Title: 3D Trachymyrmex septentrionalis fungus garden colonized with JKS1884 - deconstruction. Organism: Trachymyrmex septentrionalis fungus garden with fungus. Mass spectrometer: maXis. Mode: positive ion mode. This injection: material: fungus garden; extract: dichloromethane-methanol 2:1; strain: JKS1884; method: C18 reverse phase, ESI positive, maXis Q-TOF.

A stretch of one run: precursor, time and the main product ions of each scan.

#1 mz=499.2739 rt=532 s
(499.2704,100)
(219.1728,38)
(496.5697,20)
(497.3790,11)
(203.1468,9)
(301.3304,7)
(339.3702,6)
(254.2776,6)
(296.3333,6)
(307.2527,6)

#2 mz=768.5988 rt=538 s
(474.3765,100)
(236.1485,77)
(750.5899,72)
(734.5894,59)
(751.5902,39)
(735.5923,39)
(512.3548,33)
(475.3761,28)
(456.3712,17)
(162.1096,17)

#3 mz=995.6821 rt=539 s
(907.5876,100)
(909.6016,70)
(821.5194,69)
(995.6827,63)
(819.5089,49)
(335.2180,44)
(908.5991,42)
(822.5245,42)
(910.6110,37)
(861.5560,37)

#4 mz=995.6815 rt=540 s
(995.6802,100)
(907.5885,95)
(909.6010,78)
(335.2174,68)
(669.4021,65)
(757.4882,58)
(908.5881,55)
(821.5184,48)
(629.3623,46)
(685.4550,46)

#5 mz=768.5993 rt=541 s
(474.3795,100)
(236.1481,92)
(750.5865,80)
(734.5936,60)
(751.5952,40)
(735.6001,38)
(475.3807,33)
(512.3574,32)
(765.5743,20)
(456.3615,17)

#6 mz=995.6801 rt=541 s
(995.6813,100)
(669.3995,83)
(781.4839,59)
(907.5926,53)
(739.4728,51)
(779.4702,51)
(909.6054,51)
(335.2179,50)
(445.2525,49)
(757.4899,40)

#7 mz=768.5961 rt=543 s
(474.3776,100)
(750.5872,60)
(734.5923,57)
(236.1489,52)
(751.5863,27)
(456.3717,27)
(735.5959,25)
(512.3580,25)
(475.3788,21)
(494.3447,12)

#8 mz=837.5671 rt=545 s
(567.4175,100)
(568.4205,43)
(804.5690,19)
(771.5703,19)
(363.2642,11)
(569.4229,11)
(772.5723,10)
(362.2584,9)
(219.1711,8)
(837.5627,8)

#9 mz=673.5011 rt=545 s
(418.2683,100)
(431.2766,87)
(223.1295,59)
(211.0583,56)
(673.4990,55)
(502.3631,50)
(307.1505,37)
(267.1209,34)
(531.3625,33)
(432.2789,32)

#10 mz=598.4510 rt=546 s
(317.2079,100)
(598.4493,56)
(321.2404,41)
(595.6769,30)
(594.6874,18)
(319.2215,12)
(318.2063,12)
(341.2016,9)
(195.0977,7)
(300.2868,7)

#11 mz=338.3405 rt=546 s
(338.3387,100)
(320.3276,28)
(109.1044,10)
(137.1340,8)
(111.1099,8)
(109.0860,7)
(336.1949,7)
(233.1182,6)
(318.3141,6)
(135.1223,5)

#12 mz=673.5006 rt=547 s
(543.3628,100)
(431.2758,41)
(673.5005,40)
(544.3681,38)
(418.2694,35)
(223.1323,32)
(211.0586,23)
(359.2527,23)
(207.0950,19)
(361.2008,17)

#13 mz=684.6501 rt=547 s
(282.2777,100)
(264.2653,41)
(666.6442,40)
(300.2877,36)
(265.2585,21)
(283.2829,17)
(667.6492,13)
(301.2945,13)
(252.2649,12)
(648.6367,11)

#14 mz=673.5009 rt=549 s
(543.3649,100)
(585.4127,51)
(544.3691,36)
(673.5034,20)
(586.4120,16)
(655.4878,12)
(263.1230,11)
(335.2189,11)
(545.3785,11)
(433.2929,9)

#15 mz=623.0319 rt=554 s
(540.0055,100)
(623.0317,80)
(477.9900,36)
(558.0148,32)
(393.9690,25)
(455.9841,22)
(620.7068,21)
(475.9932,21)
(413.9749,17)
(415.9723,17)

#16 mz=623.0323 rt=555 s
(540.0051,100)
(623.0317,74)
(477.9876,45)
(558.0174,35)
(393.9676,26)
(475.9918,25)
(620.7051,23)
(455.9857,20)
(331.9533,17)
(413.9768,16)

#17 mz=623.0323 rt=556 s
(540.0055,100)
(623.0318,89)
(477.9887,42)
(558.0162,41)
(475.9920,29)
(393.9709,27)
(620.7058,23)
(455.9874,23)
(413.9759,22)
(415.9713,15)

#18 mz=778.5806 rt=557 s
(778.5809,100)
(184.0747,8)
(708.6324,4)
(707.6210,4)
(706.6230,3)
(433.3045,3)
(219.1719,3)
(465.2984,3)
(139.1141,3)
(125.0996,3)

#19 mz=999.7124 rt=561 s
(911.6257,100)
(999.7202,52)
(781.4876,49)
(912.6260,48)
(317.2043,44)
(823.5388,40)
(335.2204,36)
(181.0467,32)
(893.6160,32)
(321.1706,32)

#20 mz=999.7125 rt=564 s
(999.7133,100)
(783.5079,64)
(911.6160,57)
(741.4576,55)
(871.5934,48)
(629.3625,47)
(605.3641,41)
(445.2560,37)
(645.4141,32)
(405.2178,31)

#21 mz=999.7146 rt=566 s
(629.3645,100)
(741.4528,66)
(871.5873,59)
(999.7104,44)
(589.3308,40)
(630.3705,35)
(429.2245,24)
(723.4525,23)
(445.2544,22)
(743.4692,22)

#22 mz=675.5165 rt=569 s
(545.3802,100)
(546.3810,45)
(263.1253,14)
(547.3830,10)
(207.0953,9)
(657.5021,6)
(337.2314,5)
(391.2157,5)
(356.3852,5)
(335.1521,4)

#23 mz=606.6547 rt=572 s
(606.6537,100)
(323.3319,9)
(267.2692,8)
(268.2729,6)
(604.6689,5)
(296.3321,5)
(495.2578,5)
(325.2087,4)
(383.1386,4)
(604.4966,4)

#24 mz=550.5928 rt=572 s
(550.5930,100)
(267.2654,37)
(296.3312,20)
(268.2698,7)
(548.6113,7)
(101.0750,5)
(297.3328,5)
(284.3382,4)
(548.5400,3)
(270.2393,3)

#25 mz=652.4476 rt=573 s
(495.2656,100)
(551.3278,60)
(439.2024,35)
(496.2692,29)
(607.3912,27)
(552.3295,16)
(440.2054,11)
(383.1406,10)
(649.7445,9)
(608.3936,9)

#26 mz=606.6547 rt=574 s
(606.6563,100)
(495.2645,40)
(439.2044,26)
(496.2619,11)
(551.3219,9)
(383.1371,9)
(440.2046,9)
(323.3304,6)
(296.3349,5)
(604.6396,4)

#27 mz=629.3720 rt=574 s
(629.3738,100)
(491.4447,6)
(492.4425,2)
(627.5263,2)
(326.3715,2)
(282.3174,2)
(97.1037,2)
(348.1926,2)
(139.0751,1)
(627.4881,1)

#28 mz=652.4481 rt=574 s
(495.2635,100)
(551.3279,65)
(496.2702,36)
(439.2008,31)
(383.1385,17)
(607.3901,16)
(649.7426,14)
(552.3279,13)
(648.7385,11)
(440.2104,11)

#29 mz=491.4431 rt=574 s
(491.4405,100)
(489.4275,19)
(282.3172,6)
(284.3322,4)
(433.2234,4)
(107.0884,4)
(105.0677,3)
(242.2894,3)
(489.3626,3)
(164.0765,3)

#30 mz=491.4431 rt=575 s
(491.4431,100)
(489.4247,21)
(242.2853,6)
(282.3207,6)
(191.1862,5)
(152.0800,5)
(235.1198,4)
(123.1243,4)
(489.3163,3)
(219.1813,3)
